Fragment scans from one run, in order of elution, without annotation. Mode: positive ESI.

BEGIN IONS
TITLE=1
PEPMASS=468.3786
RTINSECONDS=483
200.9463 8
220.9347 12
226.9547 11
240.9335 8
262.9212 33
263.9257 8
269.1614 7
280.8406 7
283.1727 100
283.2080 16
288.8572 8
298.9844 8
304.9723 7
305.9221 13
308.1349 8
310.9273 12
312.8066 8
314.8133 8
326.3960 7
327.0795 8
330.9008 13
331.9255 11
336.7932 13
341.1136 9
354.8800 7
355.8871 9
363.9751 8
364.0306 8
376.9682 10
381.3559 8
385.8952 8
411.1348 11
426.8443 16
437.2165 8
446.8750 8
465.5172 8
END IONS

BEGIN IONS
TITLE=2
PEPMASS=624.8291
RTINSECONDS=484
198.9567 15
200.9539 14
224.0010 6
226.9506 100
267.9147 6
270.9701 9
284.9162 6
297.0025 7
312.9404 10
316.8809 6
327.0186 6
338.9373 6
340.8762 6
350.8943 7
352.8975 17
353.0253 7
354.8925 11
356.8986 16
357.1618 6
362.9266 8
378.8698 6
397.1902 7
406.9943 7
413.1475 6
420.9854 8
421.8805 7
427.8187 7
430.9048 13
474.8911 7
475.8156 6
488.8798 10
488.9755 16
502.8523 6
524.9306 8
530.9321 7
574.9575 8
END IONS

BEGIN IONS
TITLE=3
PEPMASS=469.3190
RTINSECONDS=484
194.9381 22
195.1221 32
200.9519 55
205.0356 20
208.1754 20
216.9234 24
226.9488 28
226.9617 21
238.8968 18
242.9315 24
248.8771 20
255.2127 20
262.9131 29
266.9484 20
276.9624 21
283.1720 100
288.9353 22
304.9568 32
313.1424 22
316.9235 20
323.1490 19
329.9873 20
332.8996 23
334.9360 51
342.9226 20
344.0205 22
352.9275 20
356.1702 22
366.9307 21
400.8872 22
410.9667 21
413.2751 20
430.2665 21
441.0210 20
459.0047 20
464.9724 22
END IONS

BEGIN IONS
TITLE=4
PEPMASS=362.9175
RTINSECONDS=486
198.1805 12
203.0436 13
205.0488 13
210.0792 11
220.8892 10
224.8977 10
225.0498 48
225.9251 11
226.1253 12
226.9512 100
227.9059 10
229.0049 14
232.9062 12
244.9539 13
247.1365 11
248.9640 11
253.1796 11
254.9755 13
258.8596 15
268.9857 10
274.8977 13
276.8707 12
277.2198 13
284.1028 12
296.0298 11
296.9577 13
299.1035 13
312.8878 13
320.2141 15
321.8570 12
322.9124 12
323.9531 12
325.9150 13
333.9282 10
355.0155 13
361.3660 15
END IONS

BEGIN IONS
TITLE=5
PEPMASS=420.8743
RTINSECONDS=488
195.1215 22
195.9376 24
197.0185 21
216.9223 37
216.9708 20
218.9250 100
220.9392 23
225.0539 55
226.9462 80
232.9062 23
238.8944 23
239.1478 79
246.9417 28
254.9780 33
258.9828 25
269.1715 23
272.9392 20
274.9205 20
276.9904 23
281.9962 24
282.9661 20
285.9818 21
287.0441 22
288.9462 28
294.8742 23
304.8547 21
308.9443 25
319.9621 29
322.8475 41
324.9634 32
351.9044 23
355.0069 24
378.9562 24
390.9742 41
401.2674 27
419.1212 24
END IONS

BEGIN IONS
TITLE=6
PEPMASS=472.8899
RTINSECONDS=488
198.9506 14
200.9480 68
201.9762 12
203.0894 12
216.9730 12
220.9392 11
225.0522 17
226.9528 100
239.7967 11
253.1480 10
254.8875 10
256.2163 10
256.9596 19
257.2514 10
268.9430 14
270.9722 19
283.1927 10
288.9251 26
293.2079 13
295.9272 10
300.8966 11
301.2810 11
336.8930 13
336.9281 25
339.8199 10
340.3705 14
361.9861 10
366.1306 10
373.8628 10
387.9488 10
388.0031 14
399.8213 10
407.0251 10
415.2754 11
435.5345 13
457.8338 10
END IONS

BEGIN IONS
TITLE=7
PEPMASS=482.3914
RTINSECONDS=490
206.8892 14
216.9257 9
220.9370 7
226.9502 36
235.9165 9
239.1548 11
242.9551 8
252.9653 10
277.9058 8
282.9610 8
283.1756 100
283.2020 10
284.1840 16
288.9363 13
302.1585 7
310.9575 7
312.8526 9
324.9650 7
338.8837 7
346.9353 17
347.0738 7
349.0387 12
350.8714 7
353.9030 8
354.9463 8
362.8779 8
365.8993 10
368.9362 8
374.8283 7
381.9659 8
406.7997 8
411.8697 9
415.9682 8
426.9452 9
435.0554 7
466.4491 7
END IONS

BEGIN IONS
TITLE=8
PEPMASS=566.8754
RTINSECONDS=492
198.9617 7
200.9460 5
204.9216 4
216.9209 10
222.1902 4
225.0495 9
226.0589 10
226.9520 100
265.0488 6
294.8860 8
294.9411 7
300.8454 4
361.0344 5
362.8983 4
362.9240 66
362.9886 8
364.9761 6
371.2232 8
371.2423 6
372.9097 8
382.9463 7
410.9041 5
430.9127 35
430.9543 6
434.8288 4
438.2927 4
452.8832 6
471.8808 5
498.8272 6
503.8826 4
514.1190 4
515.8199 5
522.3290 4
527.7729 4
564.6060 5
564.6354 6
END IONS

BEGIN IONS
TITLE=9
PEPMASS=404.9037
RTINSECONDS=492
195.1208 58
197.1152 13
198.0943 11
200.9506 100
200.9683 18
204.9567 14
207.0351 12
220.9370 11
222.9072 16
224.1064 13
225.0401 12
225.0522 35
234.0640 12
241.9659 15
258.1754 11
267.9235 19
268.9656 12
278.9019 12
286.1397 12
288.9301 12
290.9606 16
296.9577 12
306.8518 14
311.0302 37
322.9757 13
339.0316 18
339.9498 12
344.0893 12
346.9712 15
356.8321 12
360.3223 22
366.8955 13
371.0710 12
377.9542 18
379.0340 26
379.9671 21
END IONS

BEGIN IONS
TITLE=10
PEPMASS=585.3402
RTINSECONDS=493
198.9562 24
200.9536 18
220.9961 9
225.0547 21
226.9496 100
242.9229 21
288.9093 12
294.9378 10
295.9351 10
300.8957 15
304.8921 15
314.9271 20
336.9323 17
357.1447 14
362.9276 26
366.7959 10
371.2267 20
372.2249 10
381.0196 11
382.9204 22
392.8941 13
402.9295 14
410.9879 10
422.8935 13
439.4247 11
448.8653 15
448.9065 9
460.8226 10
495.8391 12
518.8637 16
520.9446 10
547.1954 10
559.7881 10
560.0103 14
565.5592 10
585.3403 17
END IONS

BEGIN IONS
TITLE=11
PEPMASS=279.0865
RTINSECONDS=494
195.0103 12
195.8235 12
199.0326 9
201.0476 70
201.1547 6
202.0502 10
202.0959 4
203.0022 11
204.9348 7
205.0159 7
207.0131 10
210.0990 20
219.0558 100
219.0819 16
220.0595 12
222.1308 7
222.9941 4
225.8768 10
236.0331 22
236.0683 11
250.9127 13
264.0401 5
276.7408 4
277.2300 7
END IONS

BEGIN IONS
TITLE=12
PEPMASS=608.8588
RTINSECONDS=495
198.9556 21
200.9511 48
203.0644 9
226.9508 78
288.9160 15
294.9326 8
301.2040 7
309.2740 11
311.0373 9
311.0978 7
315.0197 8
332.2982 9
336.9262 100
360.8773 7
361.0315 7
362.9187 7
395.8203 8
401.1539 7
404.9174 14
406.9140 7
407.0251 8
411.8852 7
424.9138 7
436.8645 7
447.9015 7
453.3412 7
462.9348 7
472.8368 11
472.8958 28
475.2068 9
485.9601 7
494.8753 16
512.1702 7
547.9406 8
569.3896 10
592.8715 7
END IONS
